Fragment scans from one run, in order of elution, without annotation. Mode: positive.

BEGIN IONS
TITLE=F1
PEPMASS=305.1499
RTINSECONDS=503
263.8865 100
247.8616 76
303.2639 59
217.8903 52
253.9048 40
264.9688 18
END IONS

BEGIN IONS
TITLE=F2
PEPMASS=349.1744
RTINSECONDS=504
136.9093 100
241.0880 89
196.9669 74
285.8072 67
277.8383 32
END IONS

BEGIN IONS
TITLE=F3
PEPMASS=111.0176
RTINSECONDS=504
100.0107 100
106.0146 71
109.0165 59
97.0111 55
88.0043 53
97.9852 40
86.9418 32
99.9932 20
END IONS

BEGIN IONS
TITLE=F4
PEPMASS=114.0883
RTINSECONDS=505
114.0905 100
96.0802 20
END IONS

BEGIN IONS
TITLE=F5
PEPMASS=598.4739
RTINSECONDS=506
580.4711 100
598.4665 39
581.4690 28
109.1024 13
229.1915 11
147.1199 11
419.2116 10
89.0575 10
135.1143 10
266.2531 10
326.8923 10
407.3608 10
332.2664 9
123.0904 9
448.1420 9
518.6768 9
437.2558 8
222.1453 8
173.1316 8
478.2100 8
500.3072 8
447.7165 8
431.2765 8
444.3432 8
255.2283 7
250.1801 7
310.3247 7
333.2636 7
END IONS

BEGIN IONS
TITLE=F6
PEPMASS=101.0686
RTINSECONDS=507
101.0680 100
85.0283 13
END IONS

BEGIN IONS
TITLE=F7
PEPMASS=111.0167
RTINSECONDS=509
100.0779 100
END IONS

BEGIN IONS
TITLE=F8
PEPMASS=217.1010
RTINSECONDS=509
217.1031 100
216.1227 21
216.0968 14
END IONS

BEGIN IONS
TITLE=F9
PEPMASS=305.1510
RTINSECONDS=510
245.1371 100
153.0910 88
203.8695 85
245.8771 81
287.2694 80
193.1400 69
235.1729 63
251.8990 63
238.8819 60
253.9089 52
267.0445 27
END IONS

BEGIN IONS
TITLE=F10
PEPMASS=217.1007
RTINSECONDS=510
175.9570 100
150.1109 91
188.0933 72
82.9415 67
133.9331 57
200.0972 47
END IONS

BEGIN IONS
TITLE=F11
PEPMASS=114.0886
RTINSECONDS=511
114.0911 100
111.9980 4
END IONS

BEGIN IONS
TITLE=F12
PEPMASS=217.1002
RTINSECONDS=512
175.0802 100
200.9210 82
END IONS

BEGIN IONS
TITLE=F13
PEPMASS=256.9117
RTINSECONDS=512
239.1456 100
251.9061 61
210.8844 42
236.8874 42
170.0760 37
228.8997 32
202.8655 31
219.8820 30
245.9261 27
112.0758 26
255.1726 26
210.8550 26
255.1294 24
201.1599 6
END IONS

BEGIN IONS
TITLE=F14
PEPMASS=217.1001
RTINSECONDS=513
80.9457 100
93.0464 65
170.1221 59
172.0887 52
END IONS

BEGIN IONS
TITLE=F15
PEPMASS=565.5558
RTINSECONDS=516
310.3086 100
565.5636 73
282.2753 64
281.2928 25
283.2838 22
309.3214 18
311.3114 17
299.2935 16
300.3075 9
528.2874 8
562.4796 8
476.8373 7
416.3187 7
284.2827 7
312.3160 6
344.7718 5
541.4016 5
498.7633 5
327.3344 4
527.4422 4
296.2594 4
506.0844 4
563.3826 4
501.0011 3
458.6555 3
563.4263 3
311.9174 2
END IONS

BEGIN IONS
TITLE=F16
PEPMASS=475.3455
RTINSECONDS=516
299.2216 100
337.1425 75
147.0768 74
173.1002 74
133.0864 68
343.2019 60
310.0718 57
309.0234 53
432.7992 49
319.0508 46
420.2294 42
435.7748 42
364.1263 39
158.9754 30
80.9509 16
368.1314 16
378.2215 12
END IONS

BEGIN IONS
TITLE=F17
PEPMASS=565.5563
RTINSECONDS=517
310.3072 100
565.5620 94
282.2782 50
281.2970 30
309.3225 18
299.2993 13
311.3160 10
327.3381 9
300.3060 7
331.0045 6
412.9561 6
283.2812 5
341.2581 4
302.7994 4
468.9679 4
563.3717 4
539.7660 3
548.5497 3
325.6782 3
264.8605 2
END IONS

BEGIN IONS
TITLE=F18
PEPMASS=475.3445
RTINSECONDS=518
475.3500 100
162.9153 29
348.1183 29
95.0836 28
311.2939 28
218.9288 24
109.1021 23
349.1813 23
337.0968 22
449.7454 18
279.0679 17
459.2834 17
309.1466 16
406.0227 14
472.3232 14
334.1611 13
469.7003 8
END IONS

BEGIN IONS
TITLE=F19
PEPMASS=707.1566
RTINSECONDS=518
177.1135 100
678.4678 94
408.2331 83
428.2275 75
133.0838 73
175.0939 67
391.8187 62
255.1514 59
642.6854 58
249.9484 56
377.2161 54
433.0909 54
260.1090 50
284.8384 50
548.3759 50
463.3513 49
281.2395 47
568.8701 45
395.2882 44
678.9358 44
597.3733 43
357.2341 40
203.1231 38
427.7447 38
686.4504 38
704.5405 38
506.6787 37
161.1298 36
END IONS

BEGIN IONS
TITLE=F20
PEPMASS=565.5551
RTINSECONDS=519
282.2794 100
310.3089 85
281.2924 40
283.2799 35
309.3209 35
327.3347 35
311.3108 21
299.3061 14
325.2293 10
300.3092 10
159.0204 10
393.2910 8
403.1521 7
179.2179 7
218.1609 7
424.3201 7
520.6966 7
428.1509 5
545.4528 5
226.9483 4
555.3305 3
561.5619 3
313.6861 2
END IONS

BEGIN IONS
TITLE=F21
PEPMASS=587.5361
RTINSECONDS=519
585.4069 100
585.4564 85
255.1146 52
281.1764 51
361.3047 46
455.7777 43
228.1976 39
337.8557 36
307.1978 34
498.3872 32
423.7980 31
480.2610 30
243.1235 29
580.9740 28
281.2472 27
518.7240 26
310.2653 25
317.0618 12
END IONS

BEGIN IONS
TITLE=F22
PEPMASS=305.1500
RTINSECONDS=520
305.1519 100
196.8624 10
263.8890 9
265.8881 6
280.8912 6
283.8906 6
303.1369 4
285.0565 3
287.1557 2
END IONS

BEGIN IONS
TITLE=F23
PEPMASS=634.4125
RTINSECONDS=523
634.4218 100
631.9479 13
632.4468 9
483.2718 7
221.1344 4
623.9257 4
188.1007 4
210.1140 4
342.1989 4
261.1292 3
190.9045 3
509.3455 3
267.1899 3
140.0565 3
250.0220 3
342.8207 3
113.0550 3
419.2409 3
569.3134 3
155.1793 3
623.4218 3
623.4468 2
387.1600 2
144.0738 2
175.1316 2
509.2788 2
177.1142 2
289.1578 2
END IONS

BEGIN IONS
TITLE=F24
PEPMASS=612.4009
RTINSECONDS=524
609.9218 100
461.7744 51
283.1767 48
186.0663 43
267.1585 42
343.1161 38
291.2108 37
89.0580 35
333.1770 30
543.5475 29
132.9808 29
284.8214 28
261.1371 27
610.4694 27
303.0986 26
419.2354 24
177.1105 23
567.2978 23
320.7924 23
424.7245 23
519.3697 23
553.4460 23
340.8739 22
218.9232 21
477.3441 21
240.9140 19
338.9092 18
408.2995 16
END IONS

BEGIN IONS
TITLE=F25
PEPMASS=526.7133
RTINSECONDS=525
190.8999 100
524.3522 40
191.8991 36
155.0937 29
159.0878 25
327.1914 24
184.8873 23
330.0070 22
506.3872 22
524.4727 21
327.2881 20
466.9738 20
295.1511 16
524.8559 16
177.1133 16
208.9169 15
342.7747 15
356.1816 14
412.2138 14
474.0596 13
482.7754 12
159.1739 4
END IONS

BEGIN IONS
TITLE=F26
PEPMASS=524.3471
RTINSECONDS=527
190.8980 100
208.9108 83
89.0575 61
177.1078 52
191.8993 46
169.1909 38
291.1694 37
175.0930 35
521.3528 33
226.9316 32
133.0860 31
221.1397 30
422.7689 28
410.8768 27
259.1630 27
179.1289 24
437.2454 21
299.0620 20
484.6736 18
484.1859 18
494.6715 17
207.9572 16
209.9086 11
435.9745 10
END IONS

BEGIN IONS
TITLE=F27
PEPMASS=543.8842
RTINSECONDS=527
395.2297 100
177.1101 80
190.9011 48
395.7329 48
208.8764 47
379.1446 44
211.2435 43
289.1730 41
335.1943 39
365.1772 36
433.9563 34
540.9968 34
261.1363 31
344.8049 31
427.3282 31
422.7931 30
END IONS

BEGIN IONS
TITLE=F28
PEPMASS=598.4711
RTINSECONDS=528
598.4794 100
350.2593 14
196.1392 9
162.9967 9
334.2757 9
359.1915 9
142.0811 8
595.4684 8
133.0930 8
166.1282 8
380.2771 8
122.0781 7
246.2169 7
192.1791 7
302.8049 7
287.9585 7
371.2412 6
163.1505 6
184.8899 6
233.1642 6
335.2788 6
280.9458 6
137.1328 6
226.9464 6
283.2541 6
260.2427 5
135.1141 5
255.2289 5
END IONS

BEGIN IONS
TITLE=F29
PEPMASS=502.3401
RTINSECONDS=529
499.2774 100
368.7798 65
188.1026 53
500.2701 48
346.8095 46
500.3621 43
256.1848 40
190.8973 38
481.3183 34
328.8165 31
500.0575 28
437.2185 27
435.2225 24
89.0750 16
285.8091 15
499.7671 10
500.4836 7
END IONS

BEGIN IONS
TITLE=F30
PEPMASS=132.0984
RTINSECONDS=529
132.1018 100
86.0966 33
113.0181 32
86.1109 27
111.0263 25
115.9659 24
109.0208 23
103.8606 10
END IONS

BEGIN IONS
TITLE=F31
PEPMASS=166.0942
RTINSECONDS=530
166.0952 100
147.0659 36
84.0445 24
149.0793 19
124.0833 18
125.0785 17
148.1027 17
98.0719 15
94.0614 6
END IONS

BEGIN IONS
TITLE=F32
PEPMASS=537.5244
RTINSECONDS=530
282.2782 100
537.5312 80
283.2824 28
499.2527 13
299.3088 13
300.3122 9
284.8091 8
320.8185 7
311.2443 6
297.2403 6
477.2963 6
439.1129 6
337.1195 5
280.8827 5
180.9126 5
365.1597 5
478.2916 4
500.2626 4
532.7896 3
284.2716 3
534.1713 3
END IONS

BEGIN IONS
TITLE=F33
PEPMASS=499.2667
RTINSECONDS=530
499.2710 100
184.8887 37
190.8985 22
230.1188 21
327.1700 19
284.8097 18
302.8271 18
446.7320 17
232.1310 16
357.0353 15
346.8259 14
221.1077 14
340.3257 14
434.6984 14
300.8732 13
465.7027 11
437.2191 10
497.3627 9
255.1260 6
273.1734 5
351.3948 5
285.8082 4
END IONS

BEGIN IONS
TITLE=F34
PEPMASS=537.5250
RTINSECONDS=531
282.2778 100
281.2934 39
299.3057 25
283.2784 16
300.3070 5
205.0266 4
517.4835 4
285.2956 4
293.0146 3
499.2420 3
535.4668 3
224.1583 3
321.2340 3
323.0914 3
423.2217 2
520.5097 2
494.7131 2
302.8278 2
272.0737 2
352.8081 2
371.1498 2
END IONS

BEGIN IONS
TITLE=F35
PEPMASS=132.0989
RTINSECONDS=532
86.0944 100
132.0998 83
101.0097 59
115.9593 51
116.9689 35
END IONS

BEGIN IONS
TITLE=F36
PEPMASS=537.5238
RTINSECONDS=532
282.2776 100
283.2805 30
299.3029 18
281.2916 18
300.3068 5
534.4395 3
535.4515 3
310.3050 2
255.2572 2
END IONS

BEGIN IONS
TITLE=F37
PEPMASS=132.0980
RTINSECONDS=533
99.5108 100
132.1001 70
108.5173 62
111.0211 46
100.5100 41
109.5143 30
90.5052 25
117.5240 23
101.5087 21
END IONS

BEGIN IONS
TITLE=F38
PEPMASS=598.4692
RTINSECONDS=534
334.2757 100
350.2697 35
462.3593 30
104.0687 26
332.2550 25
352.2772 20
119.0846 19
111.0778 18
169.0888 18
184.1293 18
160.1217 17
124.0895 16
93.0678 16
107.0779 16
284.2218 15
179.1404 14
154.1196 14
95.0883 14
248.2388 13
190.9071 13
284.8142 13
329.1887 13
158.0814 13
302.2526 13
195.1577 12
542.6241 12
91.0692 11
353.2864 11
END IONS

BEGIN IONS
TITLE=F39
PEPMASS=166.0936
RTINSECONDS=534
124.0879 100
END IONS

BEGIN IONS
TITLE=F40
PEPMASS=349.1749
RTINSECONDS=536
171.0978 100
290.1536 100
162.9078 97
347.1664 86
151.1326 84
185.1131 81
291.1383 73
277.2149 72
286.8049 52
END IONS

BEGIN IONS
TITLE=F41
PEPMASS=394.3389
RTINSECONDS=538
322.2504 100
323.2573 61
170.9672 33
228.9561 32
324.2603 28
158.9587 28
242.8441 22
257.0714 17
374.2605 16
184.8872 15
226.0768 15
END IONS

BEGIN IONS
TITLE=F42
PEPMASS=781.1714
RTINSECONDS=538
371.1015 100
225.0575 74
269.0007 56
431.0803 55
179.0700 55
373.1162 50
242.0897 45
115.0832 45
445.1561 43
356.0593 41
242.0406 37
117.0889 37
748.1307 37
357.0681 36
430.0861 35
299.0543 34
266.9961 33
496.3969 33
725.5013 31
270.2427 30
297.0800 30
505.1141 30
429.0882 30
267.0211 29
286.0092 29
298.1294 28
207.0312 28
97.0617 27
END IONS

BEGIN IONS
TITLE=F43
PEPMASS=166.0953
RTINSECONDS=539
166.0954 100
126.1246 19
150.0636 14
125.0704 5
END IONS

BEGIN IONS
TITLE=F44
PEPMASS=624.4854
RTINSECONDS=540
624.4941 100
308.2238 24
402.3353 10
175.1315 7
188.9077 6
622.0674 6
105.0722 6
89.0574 5
309.2236 5
119.0841 5
622.0363 5
310.0920 4
246.2240 4
141.1111 4
234.1841 4
204.1749 4
601.0209 4
90.9742 3
402.8602 3
190.9025 3
208.9121 3
466.7134 3
513.2617 3
236.2052 3
476.1658 3
291.2473 3
377.3427 3
559.5079 3
END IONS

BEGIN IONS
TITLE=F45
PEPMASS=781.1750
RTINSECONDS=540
781.1815 100
355.0688 20
372.1010 14
447.1242 13
356.0648 12
357.0593 11
271.9739 9
117.0908 9
240.0842 9
510.6885 9
152.0701 8
760.9467 7
543.7858 7
371.0970 7
359.0296 7
374.0976 7
283.8138 6
501.0642 6
519.1244 6
213.1887 6
341.0239 6
538.5341 6
598.7458 6
225.0599 6
436.7337 6
360.0301 6
445.0059 6
284.9916 6
END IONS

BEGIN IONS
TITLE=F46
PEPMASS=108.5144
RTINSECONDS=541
100.5135 100
END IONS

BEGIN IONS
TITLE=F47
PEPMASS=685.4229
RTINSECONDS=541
190.8993 100
352.8213 78
666.4814 68
164.9021 57
602.6503 57
156.0729 54
188.9040 49
164.1472 48
252.0460 48
358.8144 48
281.0101 46
504.6903 41
516.1940 40
521.7900 40
611.5878 39
441.2077 36
680.2312 31
290.8264 27
353.2689 26
594.6724 22
450.7545 17
683.5729 15
END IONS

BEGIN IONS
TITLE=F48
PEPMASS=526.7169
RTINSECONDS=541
190.8998 100
208.9082 30
204.9918 16
310.1424 14
358.9374 13
192.9483 12
275.1231 12
209.9117 10
271.2497 10
391.1899 9
END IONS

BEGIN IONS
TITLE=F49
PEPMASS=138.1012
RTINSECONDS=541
137.0709 100
138.0746 32
END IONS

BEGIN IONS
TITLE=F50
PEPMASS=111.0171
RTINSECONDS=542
83.0590 100
END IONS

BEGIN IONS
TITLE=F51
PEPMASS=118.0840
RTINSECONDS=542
118.0891 100
118.0065 16
END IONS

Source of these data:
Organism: Homo sapiens
MS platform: maXis
Extract: ethanol-water 1:1
Method: C18 reverse phase, ESI positive, maXis
Clinical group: healthy
Material: facial skin swab
Project: Shiseido skin samples
Tags: skin, beauty products
